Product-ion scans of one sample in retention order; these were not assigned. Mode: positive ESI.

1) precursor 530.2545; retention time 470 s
strong (>30%): 485.1957 189.0551
medium (5-30%): 203.0699 486.1999 283.1337 131.0489 255.1014 190.0580 377.1027 530.2574 229.0861 487.2041 269.1173
weak (<5%): 295.1335 215.0682 528.1671 284.1371 309.1505 204.0730 363.0895 217.0871 159.0450 132.0537 187.0396 389.0996 296.1364 243.1070 199.0397

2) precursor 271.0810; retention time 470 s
strong (>30%): 271.0819
medium (5-30%): 262.0758 227.0578 168.0492 242.0593 128.0500 187.0616 230.0230 252.0563 145.0657 177.0415 197.0950 241.0419 249.9685 210.0644 173.1105 182.0766
weak (<5%): 190.0644 257.0684 265.0632 150.9810 267.0367 194.0775 251.0179 189.0501 230.0479 254.0884 181.0683

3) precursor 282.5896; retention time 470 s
strong (>30%): 271.0811
medium (5-30%): 280.0855 262.0772 189.0547 272.0828
weak (<5%): 210.0676 211.0717 183.0805 131.0516 155.0874 225.0977 249.0705 186.0500 227.0702 271.3388 261.0360 168.0502 243.1012 251.0602 252.0529 153.0731 244.0617 261.9060 128.0602 159.0414 213.0744 274.0370 263.1209

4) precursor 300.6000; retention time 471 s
strong (>30%): 289.0930 280.0869 271.0814 262.0768
medium (5-30%): 225.0931 287.0915 177.0500 211.0755 262.0459 210.0680 209.0550 263.0758 267.8317 272.0887 182.0721 183.0856
weak (<5%): 279.0518 175.0410 168.0446 252.0527 194.0619 275.0543 193.0697 264.0501 242.0580 186.0019 243.1051 232.7504

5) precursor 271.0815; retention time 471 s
strong (>30%): 271.0833
medium (5-30%): 262.0728 210.0679 268.2580 251.9747 262.2349 159.0749 214.0572 262.3193 152.0585 177.0509 244.1057 255.2045 212.0610 244.0396 192.9942 259.0906 165.0075 225.0922 235.0086 189.9682 237.0566 246.9205 189.0533 201.0699 253.2182 175.0444 213.9349

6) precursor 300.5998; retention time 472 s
strong (>30%): 289.0909 280.0865 271.0797
medium (5-30%): 262.0775 201.1658 168.0464 298.1045 210.0645
weak (<5%): 225.0929 280.2730 261.0627 182.0485 129.0767 187.0396 240.0580 252.0617 281.0807 287.0859 197.1010 209.0580 211.0748 195.0278 279.9418 231.0995 283.8689 186.0630 243.1069 265.7479

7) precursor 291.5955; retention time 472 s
strong (>30%): 289.0923 262.0764 280.0818
medium (5-30%): 168.0439 189.0540 182.0721 271.0803 252.0677 290.0784 210.0644 251.0818 267.0913 287.0479 263.0977 285.0460 243.1281 276.0191 284.0294 278.1101 169.0668 257.0104 264.9834 191.7999 271.3063 119.0814 194.0817 245.0433 272.0901

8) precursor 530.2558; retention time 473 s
strong (>30%): 485.1989 528.1666 189.0546 286.0729
medium (5-30%): 486.2022 283.1334 287.0784 258.0775 203.0695 255.1012 190.0594 530.2545 229.0847 288.0848 159.0420
weak (<5%): 243.0469 377.1058 131.0495 485.2601 486.1545 487.1985 179.0795 360.1873 272.0599 324.0979 415.3459 322.0456 410.8456

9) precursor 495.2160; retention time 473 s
strong (>30%): 495.2135 265.0866
medium (5-30%): 353.2890 442.8411 251.0708 426.7169 159.1129 440.6664 199.1884 299.1237 406.7576 467.1484 107.0851
weak (<5%): 169.1212 188.1417 338.0915 110.1006 307.0742 353.0695 438.1233 477.1411 484.1469 161.0709 418.1093 464.4450 242.9114 266.0453 336.8696

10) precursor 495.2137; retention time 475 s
strong (>30%): 495.2151
medium (5-30%): 265.0837 493.1605 266.0857
weak (<5%): 451.1746 267.0961 159.1147 493.1092 229.0793 333.1418 452.1966 443.2068 493.0874 283.1006 453.1720 435.7791 123.1152 171.1162 328.0576 327.1272 389.1077 411.7523 480.1887 474.3042 163.0200 207.0166 211.0477 292.9297

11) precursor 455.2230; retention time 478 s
strong (>30%): 189.0544 309.1505 159.0811 455.2245 295.2075 203.0700
medium (5-30%): 333.1111 159.0414 347.1293 128.0626 160.0826 131.0504 199.1104 379.2141 359.1256 229.0863 107.0830 197.0963 267.1032 173.0950 279.1733 360.1287 129.0680 190.0567 243.0988 223.1172 452.3246 187.0760

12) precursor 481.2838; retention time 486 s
strong (>30%): 242.1180
medium (5-30%): 243.1201 337.2734 188.0697 428.1476 163.1497 479.1906 200.0695 429.1511 251.0685 379.2186 189.0509 338.2774 224.1030 265.0881
weak (<5%): 430.1553 176.0680 203.1785 269.0780 95.0872 252.0795 227.0745 226.0829 401.2205 446.8341 296.2466 119.0880 308.8997

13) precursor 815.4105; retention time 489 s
strong (>30%): 493.1613 494.1635
medium (5-30%): 265.0828 495.1675
weak (<5%): 251.0652 266.0893 753.7162 246.7546 504.2135 423.1940 535.9005 556.1346 584.0230 229.0812 426.8128 661.1751 81.0297 269.0903 702.8048 160.0320 588.1826 179.9769 492.9882 594.9192 618.9500 203.1872 501.2232 321.2521

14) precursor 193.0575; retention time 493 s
strong (>30%): 161.0377 170.0435
medium (5-30%): 136.0096 86.9916 151.0356 134.9792 169.0492 83.0828 170.9551 178.0579 126.1117

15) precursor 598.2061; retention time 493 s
strong (>30%): 598.2076 286.0724
medium (5-30%): 258.0771 288.0874 575.3341 289.0876 273.0591
weak (<5%): 287.0751 259.0818 596.1908 257.0764 313.1422 338.0968 593.3395 311.1215 337.1054 255.0653 288.0421 204.1037 486.8050 573.3211 229.0870 215.0564 428.5188 503.2592 203.1836 521.2897 595.2260

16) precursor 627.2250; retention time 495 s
strong (>30%): 289.1212 248.0940
medium (5-30%): 290.1259 232.0956 249.0975 247.0908 219.0956 329.1621 291.1302
weak (<5%): 288.1129 406.0914 338.0788 289.0663 258.0663 261.0644 259.0878 562.7719 231.0930 608.2157 405.1255 174.0681 288.0562 356.8707 518.2570 616.0345 248.0502 182.1033 233.1139

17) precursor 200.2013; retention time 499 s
strong (>30%): 200.2032
medium (5-30%): 195.0517 194.9893 159.0296 175.9736 194.0365 187.1248 158.0013 145.0669 173.0356 182.1962 158.9578 177.0389 185.0098 186.0876 181.9887 184.0806 148.1286 176.0123 176.9834
weak (<5%): 152.0627 116.9749 161.0989 101.0744

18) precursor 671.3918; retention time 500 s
strong (>30%): 345.2406 349.1424 346.2438
medium (5-30%): 243.1726 367.1508 327.1608
weak (<5%): 271.0947 244.1754 347.2473 81.0308 350.1430 328.1624 125.0573 368.1535 327.1257 386.2654 272.1046 163.1512 261.1825 485.1862 346.1825 396.2504

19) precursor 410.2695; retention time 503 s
strong (>30%): 410.2726 180.0646
medium (5-30%): 405.1222 121.0276 164.0695 248.1299 229.0834 195.0526 380.2253 391.2319
weak (<5%): 122.0348 381.1996 209.0613 159.1210 329.1623 355.9573 406.9001 336.0775 239.0391 213.0674 81.0673 105.0686 399.0437 135.1170 386.0754 183.0847 201.0596 358.1527

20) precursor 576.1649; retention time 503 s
strong (>30%): 576.1662 345.2422
medium (5-30%): 530.1272 548.1644 477.0908 515.1016 346.2363 573.4114 520.1788 478.0895 549.1694 546.1207 480.1131 506.1227 490.1155 349.1429
weak (<5%): 516.1047 363.2648 462.0968 502.0981 518.1197 550.1828 531.1205 476.1232 504.1591 516.1473 345.2076 573.3176

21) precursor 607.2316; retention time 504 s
strong (>30%): 607.2306 365.1367
medium (5-30%): 505.1619 366.1439 605.4315 506.1658
weak (<5%): 345.2422 159.0429 367.1426 507.1667 189.0567 365.0504 243.1002 208.0960 537.9744 203.0749 240.0969 209.9823 255.1464 511.2050 482.7658 175.0427 346.2397 450.8145 215.0763 257.0816 398.7866 485.1987

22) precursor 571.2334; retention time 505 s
strong (>30%): 287.1287 329.1391 231.0666 273.0771
medium (5-30%): 288.1314 232.0682 245.0794 215.0357 271.0988 330.1430 203.0368 255.0658 345.2409 274.0785 189.0511 243.0611 243.1053
weak (<5%): 255.0986 346.2403 175.0404 483.3478 229.1958 556.4000 109.1007 310.1130 531.1235 261.9627 555.4285

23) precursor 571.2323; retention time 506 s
strong (>30%): 329.1394 287.1274 231.0655 273.0745
medium (5-30%): 330.1400 345.2413 288.1332 271.0961 215.0354 245.0784 289.1341 203.0330 232.0708 571.2291 274.0774 243.1749 255.0694
weak (<5%): 243.0674 189.0595 119.0846 243.1053 296.0836 195.8677 175.0359 183.1008 415.3181 295.0270 287.0680

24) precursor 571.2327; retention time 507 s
strong (>30%): 329.1395 287.1273 345.2421 231.0639 273.0763
medium (5-30%): 330.1426 288.1308 310.1134 346.2417 555.3956 271.1023 388.1089 274.0760 203.0310 121.1011 569.1509 529.0213 287.0725 507.1746 93.0686 125.0500 527.8098 243.1688 255.0716 232.0674 81.0273 350.9681 435.3253

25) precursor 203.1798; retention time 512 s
strong (>30%): 203.1812 109.1035
medium (5-30%): 133.1001 177.0432 167.0215 178.0484 161.1296 186.0437 135.1197 178.2098 81.0714 178.9671 185.0169 151.0360 160.1192 115.0538 160.0933 179.9603 120.0925 179.1147 165.0785 173.0444 119.0784 139.9640

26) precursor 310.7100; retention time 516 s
strong (>30%): 296.6973 297.2021 287.6930 288.0836
medium (5-30%): 299.2018 165.0426 191.0570 173.0476 189.0509 297.0940 135.1134 273.0635 303.0559 250.1653 300.2006 308.7189 162.1299 255.2110 182.7949 244.0926 175.0442 248.8979 288.1498 243.1080 300.0971 259.1614 161.1353 188.0582

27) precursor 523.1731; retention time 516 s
strong (>30%): 523.1731 481.3636
medium (5-30%): 265.0832 281.0794 482.3730
weak (<5%): 266.0841 292.9018 267.0876 381.2043 401.2072 260.1053 259.0962 441.2038 499.2570 161.1295 299.0878 466.8565 243.1119 500.3818 354.9779 510.7835 309.1494 283.0600 467.9996 374.1075 203.0741 407.7995 479.8287

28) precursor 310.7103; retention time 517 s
strong (>30%): 296.6984 287.6942 288.0842 251.0670 285.1976 309.1306
medium (5-30%): 185.0643 279.0785 131.0835 270.0735 289.0868 297.7052 155.0492 288.1898 173.0513 189.1256 229.0739 297.2037 155.0380 216.1120 226.1512 189.1019 278.6895 288.9315 291.8904 194.0513 237.1189 81.0686

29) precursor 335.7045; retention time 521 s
strong (>30%): 306.1886 249.1558 315.1400 297.6758 154.9331 163.0944 213.1081 254.0468 114.9721 295.1160 182.1087 203.1832 139.9861 145.0167 196.1003 316.1776 266.2047 130.9984 137.1314 283.0585 287.1481 123.1138 306.3650 149.1217 321.1777 327.1018 177.0438 201.1608

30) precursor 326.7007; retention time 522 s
strong (>30%): 306.1851 195.0546 177.0457 147.1191 315.1953 141.0211 271.0988 159.0293 285.1138 264.1490 297.1163 273.1722
medium (5-30%): 261.1003 259.0957 279.1105 213.0635 95.0912 239.0704 155.0889 280.1522 187.1489 237.1311 255.1478 270.1638 196.0592 189.0490 157.0665 160.0366

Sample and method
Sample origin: Citrus sinensis
MS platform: maXis 4G
Preparation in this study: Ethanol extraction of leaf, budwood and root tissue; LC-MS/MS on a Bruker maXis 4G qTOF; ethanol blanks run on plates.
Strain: Parson Brown scion
Genotype: rootstock Sour Orange
Material: Roots
Extract: ethanol
Health: Sick
Setting: orchard grove
Disease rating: 4.5
Title: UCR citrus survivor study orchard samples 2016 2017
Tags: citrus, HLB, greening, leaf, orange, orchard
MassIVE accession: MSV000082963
